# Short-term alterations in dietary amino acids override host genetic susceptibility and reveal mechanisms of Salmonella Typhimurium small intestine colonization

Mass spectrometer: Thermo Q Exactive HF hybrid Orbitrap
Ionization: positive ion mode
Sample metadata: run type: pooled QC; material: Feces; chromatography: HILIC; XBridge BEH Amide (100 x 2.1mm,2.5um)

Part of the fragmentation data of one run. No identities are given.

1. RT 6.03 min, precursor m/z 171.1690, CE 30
171.169/1000
103.039/165
111.148/45
85.029/31

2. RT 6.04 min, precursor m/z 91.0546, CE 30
91.055/1000
65.039/169

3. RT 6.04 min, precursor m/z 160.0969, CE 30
160.097/1000
88.076/26
143.081/14

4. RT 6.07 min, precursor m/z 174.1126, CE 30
174.113/1000
128.131/6

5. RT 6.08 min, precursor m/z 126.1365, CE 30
80.131/1000
62.098/69

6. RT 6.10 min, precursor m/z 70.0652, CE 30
70.065/1000
68.050/19

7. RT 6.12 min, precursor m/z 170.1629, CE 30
170.163/1000
103.039/198
110.142/54
85.029/31
111.149/5

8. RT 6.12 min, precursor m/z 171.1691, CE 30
171.169/1000
103.039/175
111.148/42
85.029/33

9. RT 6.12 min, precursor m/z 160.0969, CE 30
160.097/1000
116.047/28

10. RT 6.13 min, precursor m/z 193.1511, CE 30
125.021/1000
193.151/416

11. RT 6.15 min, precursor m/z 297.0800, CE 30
160.035/1000
161.038/405
192.102/92
297.082/54
255.134/24
210.110/21

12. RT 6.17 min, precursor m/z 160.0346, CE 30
160.035/1000
90.977/7
91.980/7
80.945/5

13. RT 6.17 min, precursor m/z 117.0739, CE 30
71.068/1000
70.065/272
117.074/252

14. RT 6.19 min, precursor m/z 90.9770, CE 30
90.977/1000
71.500/996
74.702/939

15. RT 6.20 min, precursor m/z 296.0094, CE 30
160.035/1000

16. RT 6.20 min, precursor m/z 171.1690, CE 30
171.169/1000
103.039/171
111.148/49
85.029/34

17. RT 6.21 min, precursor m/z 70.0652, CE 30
70.065/1000
68.050/19

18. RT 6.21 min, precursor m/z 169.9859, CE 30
169.986/1000
103.039/16
128.109/7

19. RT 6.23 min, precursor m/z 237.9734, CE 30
169.986/1000

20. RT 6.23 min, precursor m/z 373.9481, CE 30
169.986/1000
237.973/273
305.961/130

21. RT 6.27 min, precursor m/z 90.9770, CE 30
53.907/1000
50.309/937

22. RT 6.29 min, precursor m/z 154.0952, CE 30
111.089/1000
154.096/872
98.985/280

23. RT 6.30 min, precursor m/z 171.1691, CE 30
171.169/1000
103.039/168
111.148/52
85.029/32

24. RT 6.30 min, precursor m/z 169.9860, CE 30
169.986/1000
103.039/31
110.141/15
122.965/12

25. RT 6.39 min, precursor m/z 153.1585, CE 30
153.159/1000
66.116/282
68.130/224

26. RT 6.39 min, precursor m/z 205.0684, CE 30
205.068/1000

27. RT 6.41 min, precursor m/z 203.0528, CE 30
203.053/1000
129.139/14
60.081/14
92.919/10
138.127/10
112.112/10

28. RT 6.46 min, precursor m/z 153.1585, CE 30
153.159/1000
66.115/289
68.130/214

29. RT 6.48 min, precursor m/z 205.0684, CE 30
205.068/1000
53.965/7

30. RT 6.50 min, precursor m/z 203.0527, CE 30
203.053/1000
114.091/28
143.118/27
112.111/26
129.139/22
84.081/22
60.081/21
85.941/18

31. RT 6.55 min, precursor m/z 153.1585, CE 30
153.158/1000
66.115/258
68.130/204
110.071/7

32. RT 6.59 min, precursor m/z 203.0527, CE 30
203.053/1000
145.124/6

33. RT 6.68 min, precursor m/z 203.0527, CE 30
203.053/1000
86.097/44
70.065/38

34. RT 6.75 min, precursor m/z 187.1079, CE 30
70.065/1000
187.108/229

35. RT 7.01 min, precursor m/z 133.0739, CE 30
91.059/1000
90.055/565
88.059/38
115.070/34

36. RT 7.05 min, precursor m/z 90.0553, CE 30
90.055/1000
68.456/71

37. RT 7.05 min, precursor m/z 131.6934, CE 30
90.055/1000
87.056/37
114.066/22

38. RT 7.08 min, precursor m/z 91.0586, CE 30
91.059/1000
91.053/201

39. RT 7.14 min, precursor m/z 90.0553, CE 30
90.055/1000
54.098/169

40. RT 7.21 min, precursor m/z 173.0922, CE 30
70.065/1000
173.092/192

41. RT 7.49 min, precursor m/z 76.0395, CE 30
76.040/1000
50.934/33
53.206/33

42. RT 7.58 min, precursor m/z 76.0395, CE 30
76.039/1000
65.250/104
57.771/104

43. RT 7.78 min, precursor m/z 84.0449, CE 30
84.045/1000
56.050/596

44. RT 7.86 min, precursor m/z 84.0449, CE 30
84.045/1000
56.050/590

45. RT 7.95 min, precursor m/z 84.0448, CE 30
84.045/1000
56.050/647

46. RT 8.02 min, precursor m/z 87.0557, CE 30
70.029/1000
87.056/228

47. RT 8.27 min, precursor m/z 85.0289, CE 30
85.029/1000
57.034/312
55.018/86

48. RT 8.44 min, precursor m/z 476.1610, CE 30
134.045/1000
88.040/256
116.034/156
74.024/153

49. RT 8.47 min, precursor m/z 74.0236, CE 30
74.024/1000
56.050/232

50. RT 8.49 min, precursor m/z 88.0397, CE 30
88.040/1000
70.029/817

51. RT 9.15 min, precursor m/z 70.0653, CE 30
70.065/1000
68.050/14
